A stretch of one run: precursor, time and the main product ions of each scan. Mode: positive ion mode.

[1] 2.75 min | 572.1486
strong (>30%): 152.053
medium (5-30%): 81.027 84.075 89.039 127.086 135.026 136.057 152.953 153.049 207.071

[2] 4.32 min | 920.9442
strong (>30%): 168.040 253.995 306.159 440.809 536.273 620.857 814.837 818.182 872.146 919.142

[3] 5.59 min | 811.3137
strong (>30%): 425.133 427.136
medium (5-30%): 184.076 425.240 426.144 430.042 509.161 579.025 622.003 675.856

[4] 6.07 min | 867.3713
strong (>30%): 453.168
medium (5-30%): 437.193 454.172 455.164
weak (<5%): 111.110 178.110 396.304 453.255 456.175 780.089

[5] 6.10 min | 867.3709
strong (>30%): 453.166
medium (5-30%): 437.193 454.170 455.166
weak (<5%): 134.995 162.053 221.919 453.731 456.168 470.215

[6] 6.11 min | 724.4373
strong (>30%): 437.193 438.194
medium (5-30%): 184.075 244.091 289.170 313.318 314.324 437.257 621.060 643.260

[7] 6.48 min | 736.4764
strong (>30%): 184.069 437.192
medium (5-30%): 265.865 322.270 421.184 435.189 438.194 500.216 619.047 673.218

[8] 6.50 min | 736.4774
strong (>30%): 184.072 437.192 438.193
medium (5-30%): 104.101 123.126 282.272 322.268 439.283 441.300 734.572

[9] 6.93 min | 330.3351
strong (>30%): 330.336
medium (5-30%): 102.086 106.079 119.081 130.021 149.052 183.097 312.318 313.324 316.117

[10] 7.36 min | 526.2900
strong (>30%): 184.071
medium (5-30%): 104.106 124.995 142.944 167.976 185.990 341.300 465.239 466.229 524.369

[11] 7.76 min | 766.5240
strong (>30%): 184.069 507.405 589.494 627.536
medium (5-30%): 164.006 278.211 341.295 508.403 590.484 607.496

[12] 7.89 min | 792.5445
strong (>30%): 184.070
medium (5-30%): 86.089 185.073 341.313 603.536 605.551 606.558 615.498 789.614
weak (<5%): 533.426

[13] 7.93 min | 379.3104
strong (>30%): 379.311
medium (5-30%): 95.054 182.080 183.047
weak (<5%): 99.039 194.950 209.106 233.075 264.267 363.207

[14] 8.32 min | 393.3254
strong (>30%): 393.325
medium (5-30%): 89.051 124.995 182.079 184.070 199.055 255.261 264.264 279.119 375.363

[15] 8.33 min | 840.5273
strong (>30%): 86.093 184.071 577.510 780.556
medium (5-30%): 142.121 781.543 781.593 782.561 783.566 828.795

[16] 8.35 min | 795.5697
strong (>30%): 184.071
medium (5-30%): 185.075 195.028 227.192 387.295 488.302 535.411 606.550 653.548 792.625

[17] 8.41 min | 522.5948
strong (>30%): 522.598
medium (5-30%): 84.072 123.078 132.099 220.057 233.075 270.316 287.954 315.005 384.350

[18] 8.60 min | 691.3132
strong (>30%): 691.311
medium (5-30%): 184.070 257.061 370.188 529.710 549.497 615.273 670.337 671.337
weak (<5%): 147.073

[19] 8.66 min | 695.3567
strong (>30%): 581.245 582.248 637.303 638.307 659.286
medium (5-30%): 123.109 184.069 216.158 681.297 692.316

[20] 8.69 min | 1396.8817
strong (>30%): 184.071 760.583 761.586
medium (5-30%): 185.080 703.591 707.609 756.547 757.558 759.571 782.560

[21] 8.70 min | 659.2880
strong (>30%): 659.289
medium (5-30%): 86.089 184.069 262.129 360.338 391.158 581.245 582.243 583.249 639.320

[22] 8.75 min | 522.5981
strong (>30%): 522.600
medium (5-30%): 95.075 123.109 132.989 155.021 184.076 201.098 270.311 297.210 334.247

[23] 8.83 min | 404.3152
strong (>30%): 83.119 120.075 125.000 182.077 184.070 208.954
medium (5-30%): 103.046 116.978 166.082 387.333

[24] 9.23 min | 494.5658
strong (>30%): 494.564
medium (5-30%): 97.096 98.100 184.072 199.124 212.246 242.245 270.276 317.331 432.283

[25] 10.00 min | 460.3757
strong (>30%): 418.327 460.374
medium (5-30%): 80.941 107.868 108.039 203.020 348.204 403.332 419.328 432.390

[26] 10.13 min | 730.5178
strong (>30%): 184.071
medium (5-30%): 86.092 155.003 277.213 589.506 589.540 590.502 591.488 591.531
weak (<5%): 248.249

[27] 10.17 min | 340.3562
strong (>30%): 340.357
medium (5-30%): 88.081 144.140 149.086 162.903 210.947 229.153 240.117 296.147 303.182

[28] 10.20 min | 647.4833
strong (>30%): 184.069 645.472 647.483
medium (5-30%): 60.002 214.129 264.272 280.255 282.268 286.318 583.185

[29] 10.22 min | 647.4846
strong (>30%): 647.484
medium (5-30%): 151.152 159.119 184.072 264.267 275.199 332.338 335.218 606.474 645.470

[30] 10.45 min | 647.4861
strong (>30%): 647.486
medium (5-30%): 176.078 252.265 264.267 267.297 280.262 313.268 335.218 462.351 644.608

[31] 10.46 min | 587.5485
strong (>30%): 587.549
medium (5-30%): 101.088 125.124 176.063 184.070 187.141 280.265 281.261 375.239 531.482

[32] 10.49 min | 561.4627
strong (>30%): 310.307 559.519 561.460
medium (5-30%): 282.282 406.334 484.772 520.415 525.346 559.398 559.450

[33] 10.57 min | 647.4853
strong (>30%): 647.487
medium (5-30%): 123.102 184.072 262.250 264.266 313.281 335.223 522.388 547.400 645.470

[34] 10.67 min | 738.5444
strong (>30%): 164.004 184.070 738.545
medium (5-30%): 109.095 148.080 204.080 312.251 617.520 697.472 736.898

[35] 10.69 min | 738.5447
strong (>30%): 184.070 738.547
medium (5-30%): 146.985 164.004 208.122 433.245 577.522 599.499 734.611 735.525

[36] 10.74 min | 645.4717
strong (>30%): 587.528 643.602 645.470
medium (5-30%): 79.047 108.049 262.249 295.236 333.292 547.406 643.522

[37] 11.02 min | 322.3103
strong (>30%): 322.309
medium (5-30%): 97.046 98.053 99.063 110.052 136.871 173.037 180.132 212.130 238.113

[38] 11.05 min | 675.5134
strong (>30%): 675.514
medium (5-30%): 196.119 419.401 423.368 603.529 631.468 643.617 672.328 672.602 673.497

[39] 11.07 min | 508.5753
strong (>30%): 508.573
medium (5-30%): 83.079 85.095 102.079 197.204 268.296 271.286 284.288 308.325 506.466

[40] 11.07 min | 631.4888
strong (>30%): 629.468 631.488
medium (5-30%): 261.131 265.143 337.653 375.227 628.608 628.658 629.517 629.552

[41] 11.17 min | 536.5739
strong (>30%): 282.277 536.575
medium (5-30%): 81.064 115.076 255.968 272.065 281.289 283.277 299.100 299.302

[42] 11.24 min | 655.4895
strong (>30%): 655.491
medium (5-30%): 109.099 111.079 264.266 335.273 335.338 339.295 560.369 614.637 627.533

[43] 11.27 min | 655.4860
strong (>30%): 655.489
medium (5-30%): 96.081 98.005 191.138 205.152 243.198 301.212 317.209 319.221 509.527

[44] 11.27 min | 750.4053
strong (>30%): 184.071 709.380 710.380 711.381
medium (5-30%): 173.094 351.240 605.537 606.544 616.571 748.500

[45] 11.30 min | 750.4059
strong (>30%): 184.068 709.376 710.379 711.379
medium (5-30%): 288.237 589.580 605.549 606.542 629.527 712.382

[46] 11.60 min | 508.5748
strong (>30%): 256.260 508.578
medium (5-30%): 128.062 228.235 258.279 284.335 385.191 469.038 492.520 493.553

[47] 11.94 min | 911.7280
strong (>30%): 909.716 911.734
medium (5-30%): 133.099 149.130 259.202 275.025 770.478 780.584 907.687 908.710

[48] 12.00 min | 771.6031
strong (>30%): 184.068 627.530 769.558 769.607 771.604
medium (5-30%): 149.124 164.009 167.982 267.266 769.513

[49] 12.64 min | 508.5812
strong (>30%): 508.585
medium (5-30%): 144.097 162.049 254.278 256.264 258.285 271.312 282.318 283.326 441.366

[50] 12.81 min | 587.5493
strong (>30%): 587.552
medium (5-30%): 162.039 216.916 226.885 250.105 282.277 284.177 352.951 584.632 585.619

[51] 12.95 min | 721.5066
strong (>30%): 685.436
medium (5-30%): 89.033 164.003 167.034 184.070 551.334 603.555 606.537 684.971 686.447

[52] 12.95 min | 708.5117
strong (>30%): 495.265 496.268 551.331 552.330 607.392 608.394 663.452 664.454
medium (5-30%): 495.331 609.399

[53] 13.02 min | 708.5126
strong (>30%): 495.265 551.328 552.331 607.389 608.394 663.452 664.463
medium (5-30%): 439.204 496.265 609.394

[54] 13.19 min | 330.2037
strong (>30%): 124.083 148.082 165.110
medium (5-30%): 107.055 125.064 131.057 133.067 166.095 189.114 240.270

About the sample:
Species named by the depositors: Homo sapiens
Acquired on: maXis
Preparation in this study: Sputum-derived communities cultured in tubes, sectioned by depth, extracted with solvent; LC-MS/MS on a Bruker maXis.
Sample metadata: material: sputum culture section
Title: 3D WinCF Tubes
Repository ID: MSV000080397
